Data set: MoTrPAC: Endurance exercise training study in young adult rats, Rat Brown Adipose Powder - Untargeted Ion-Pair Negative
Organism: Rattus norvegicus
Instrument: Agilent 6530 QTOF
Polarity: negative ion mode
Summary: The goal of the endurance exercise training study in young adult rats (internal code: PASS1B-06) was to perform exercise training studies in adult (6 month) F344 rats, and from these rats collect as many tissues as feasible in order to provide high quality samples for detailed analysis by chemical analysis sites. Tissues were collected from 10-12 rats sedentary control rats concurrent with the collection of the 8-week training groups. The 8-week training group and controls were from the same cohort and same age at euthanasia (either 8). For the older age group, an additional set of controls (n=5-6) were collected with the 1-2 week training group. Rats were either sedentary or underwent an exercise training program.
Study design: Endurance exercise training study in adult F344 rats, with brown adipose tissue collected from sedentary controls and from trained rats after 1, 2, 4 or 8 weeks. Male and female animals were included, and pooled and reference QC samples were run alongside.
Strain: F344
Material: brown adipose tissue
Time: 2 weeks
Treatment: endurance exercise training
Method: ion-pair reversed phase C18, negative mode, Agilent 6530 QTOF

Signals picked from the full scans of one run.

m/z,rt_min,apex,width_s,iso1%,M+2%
59.014,13.92,2.1e4,8,-,-
367.212,13.92,1.7e4,5,28,-
327.186,14.08,1.5e4,5,-,-
982.963,14.10,6.8e5,3,-,-
980.991,14.10,6.5e4,3,21,-
984.969,14.10,3.1e4,3,-,-
656.810,14.10,1.3e4,5,-,-
501.276,14.22,3.6e4,6,28,-
656.802,14.23,1.4e4,19,-,-
741.775,14.25,1.5e4,17,-,-
146.961,14.30,2.6e4,43,-,-
486.856,14.30,1.3e4,29,-,-
571.828,14.32,1.5e4,19,-,-
265.137,14.40,6.6e4,5,17,-
467.090,14.45,2.2e4,9,20,9
948.237,14.45,1.5e4,6,40,15
722.012,14.45,1.5e4,10,23,11
297.142,14.47,3.6e5,8,19,5
561.336,14.47,4.2e4,8,32,12
382.116,14.47,4.1e4,8,18,6
552.064,14.47,2.4e4,9,21,7
637.038,14.47,2.0e4,9,21,12
806.986,14.47,1.4e4,9,27,14
205.152,14.53,2.5e4,5,13,-
661.256,14.60,8.5e4,4,29,6
683.237,14.60,1.8e4,5,33,21
309.165,14.60,1.4e4,3,-,-
575.358,14.65,1.0e5,9,36,-
651.061,14.65,2.1e4,10,23,-
397.139,14.65,1.7e4,9,-,-
361.178,14.67,5.1e4,4,26,11
301.158,14.67,4.8e4,5,22,10
421.215,14.68,2.5e4,6,21,-
311.161,14.70,8.5e5,9,21,6
396.136,14.70,8.3e4,9,-,-
595.273,14.70,4.0e4,6,29,9
481.111,14.70,3.4e4,10,20,-
566.086,14.70,2.8e4,10,-,-
645.309,14.70,2.2e4,8,40,18
623.327,14.70,2.0e4,8,44,23
736.036,14.70,1.5e4,11,23,16
730.284,14.70,1.4e4,9,38,20
815.259,14.70,1.4e4,9,41,-
124.980,14.72,9.2e4,44,-,-
619.290,14.77,4.2e5,7,32,7
704.267,14.77,6.8e4,7,-,-
568.269,14.78,2.9e4,7,36,-
595.290,14.80,1.4e5,7,32,7
680.267,14.80,2.5e4,7,34,-
531.273,14.85,1.4e4,6,-,-
325.185,14.86,6.4e5,11,-,-
589.389,14.86,6.5e4,11,37,11
327.191,14.86,4.5e4,11,17,-
410.162,14.86,4.4e4,11,-,-
663.293,14.86,2.8e4,6,30,8
386.237,14.86,2.8e4,5,-,-
520.269,14.86,2.2e4,6,33,-
976.305,14.86,1.8e4,8,45,13
603.350,14.86,1.7e4,6,-,-
450.263,14.86,1.6e4,6,-,-
826.469,14.86,1.4e4,5,51,20
507.273,14.88,6.2e4,8,30,6
293.179,14.88,3.5e4,7,20,-
581.321,14.90,1.6e5,6,27,-
578.347,14.90,8.0e4,6,32,7
476.279,14.90,7.1e4,6,25,-
666.298,14.90,2.2e4,5,-,-
844.517,14.90,2.0e4,6,43,17
582.281,14.91,3.5e4,7,-,-
495.139,14.93,1.8e4,11,22,-
580.116,14.93,1.5e4,11,21,14
524.278,14.95,7.6e4,5,32,-
629.321,14.95,4.6e4,6,38,13
621.304,14.95,2.7e4,6,29,-
626.346,14.95,2.5e4,6,35,15
972.371,14.95,1.7e4,6,51,24
570.298,14.95,1.4e4,6,-,-
609.255,14.95,1.3e4,6,-,-
548.319,14.96,3.4e4,5,29,8
279.233,14.96,1.9e4,5,17,-
868.518,14.96,1.5e4,5,54,20
605.321,14.98,2.6e5,5,32,7
500.278,14.98,2.2e5,5,27,5
602.347,14.98,1.5e5,5,32,7
597.304,14.98,5.1e4,5,30,-
585.256,14.98,3.2e4,6,31,-
690.299,14.98,2.5e4,5,34,11
1043.610,14.98,1.7e4,4,55,22
526.293,14.98,1.3e4,7,-,-
571.290,15.01,3.6e5,5,28,6
718.418,15.01,4.0e4,5,39,10
656.267,15.01,3.3e4,5,32,8
1052.337,15.01,2.4e4,7,47,21
948.371,15.01,2.2e4,5,45,19
1124.653,15.01,1.4e4,5,56,22
476.279,15.03,9.7e4,5,27,6
561.256,15.03,1.4e4,6,32,-
581.322,15.05,3.8e5,6,29,6
578.347,15.05,2.2e5,5,31,6
666.299,15.05,3.9e4,6,33,8
1100.654,15.05,2.6e4,4,56,21
836.254,15.05,1.9e4,6,36,10
751.277,15.05,1.6e4,7,32,13
509.289,15.06,4.0e4,5,24,-
362.238,15.06,3.7e4,5,22,-
339.200,15.08,1.2e5,12,22,7
1028.338,15.08,5.3e4,7,51,18
597.305,15.10,2.2e5,5,32,6
698.287,15.10,1.2e5,4,38,9
695.312,15.10,1.0e5,4,38,10
682.282,15.10,3.7e4,5,27,8
483.273,15.10,3.3e4,5,28,-
337.206,15.10,1.5e4,5,19,-
767.260,15.10,1.3e4,5,35,14
526.294,15.11,2.5e4,6,31,-
595.385,15.13,2.5e4,6,36,-
452.278,15.13,1.4e4,5,28,-
557.321,15.15,1.5e5,6,30,-
554.346,15.15,6.9e4,6,29,-
642.299,15.15,2.4e4,6,24,10
812.254,15.15,1.6e4,5,30,-
727.277,15.15,1.4e4,6,36,10
522.284,15.16,2.6e4,5,25,-
388.253,15.18,4.1e4,5,24,7
509.289,15.20,4.8e4,5,26,5
524.319,15.23,7.6e4,5,28,-
255.233,15.23,3.2e4,6,19,-
546.302,15.23,2.8e4,6,24,-
301.218,15.23,2.4e4,5,27,-
527.337,15.23,1.8e4,6,-,-
607.336,15.23,1.4e4,5,36,-
583.337,15.25,9.9e4,5,29,10
478.294,15.25,5.4e4,5,31,-
668.314,15.25,1.3e4,5,38,-
580.362,15.26,4.6e4,5,33,-
544.328,15.26,3.3e4,5,34,-
537.256,15.28,2.3e4,5,28,-
452.279,15.30,1.8e5,6,24,4
277.218,15.30,5.1e4,5,18,3
947.610,15.30,3.9e4,5,52,20
557.322,15.31,8.9e5,7,29,6
554.348,15.31,7.3e5,6,31,7
1052.654,15.31,1.6e5,5,53,17
1137.631,15.31,3.8e4,7,54,21
1049.679,15.31,3.8e4,4,59,20
636.349,15.31,3.0e4,7,29,9
639.324,15.31,2.9e4,7,32,8
480.310,15.31,1.7e4,5,-,-
772.550,15.31,1.4e4,5,52,-
227.202,15.33,1.5e5,4,18,2
642.299,15.33,5.9e4,8,33,-
722.534,15.33,3.5e4,5,45,13
312.177,15.33,1.4e4,4,-,-
146.966,15.35,5.6e4,35,-,-
812.253,15.35,2.3e4,10,35,8
409.237,15.35,2.2e4,6,24,-
727.276,15.35,2.1e4,9,-,-
472.232,15.35,1.8e4,6,25,-
550.334,15.36,3.3e4,6,27,9
619.319,15.36,2.3e4,5,34,14
1004.337,15.36,2.0e4,7,43,20
281.249,15.36,1.7e4,6,23,-
897.231,15.36,1.4e4,10,31,12
599.320,15.38,5.7e4,6,29,-
413.291,15.38,1.5e4,5,23,-
973.626,15.40,2.1e4,5,56,17
478.294,15.41,3.3e5,6,25,5
563.272,15.41,4.9e4,6,25,6
648.249,15.41,2.3e4,6,22,-
1030.353,15.41,2.1e4,8,49,20
999.642,15.41,1.5e4,5,58,25
560.299,15.41,1.5e4,5,27,-
733.227,15.41,1.5e4,6,31,9
583.337,15.43,1.9e5,6,31,6
580.362,15.43,9.8e4,6,34,7
528.310,15.43,2.1e4,6,34,9
668.314,15.45,2.3e4,7,33,9
838.269,15.45,1.5e4,6,29,10
253.217,15.46,1.2e5,5,17,-
327.233,15.50,2.8e5,5,24,4
412.210,15.50,2.5e4,5,23,-
409.236,15.50,1.9e4,5,20,-
599.321,15.53,2.0e6,5,30,7
684.298,15.53,1.9e5,6,30,7
681.323,15.53,4.7e4,5,33,9
854.252,15.53,3.2e4,7,36,11
769.275,15.55,6.0e4,7,33,10
436.283,15.56,6.5e4,6,24,5
939.230,15.56,2.0e4,8,32,12
303.234,15.60,1.2e6,5,24,3
388.211,15.60,9.1e4,5,22,4
385.236,15.60,4.9e4,6,29,4
629.455,15.60,4.6e4,4,37,13
607.473,15.60,3.9e4,4,46,12
541.327,15.60,1.3e4,6,35,-
473.283,15.61,6.0e4,5,31,6
623.416,15.61,1.4e4,6,41,11
524.300,15.63,7.1e4,5,27,6
390.269,15.63,4.7e4,5,25,6
609.277,15.63,1.6e4,7,31,-
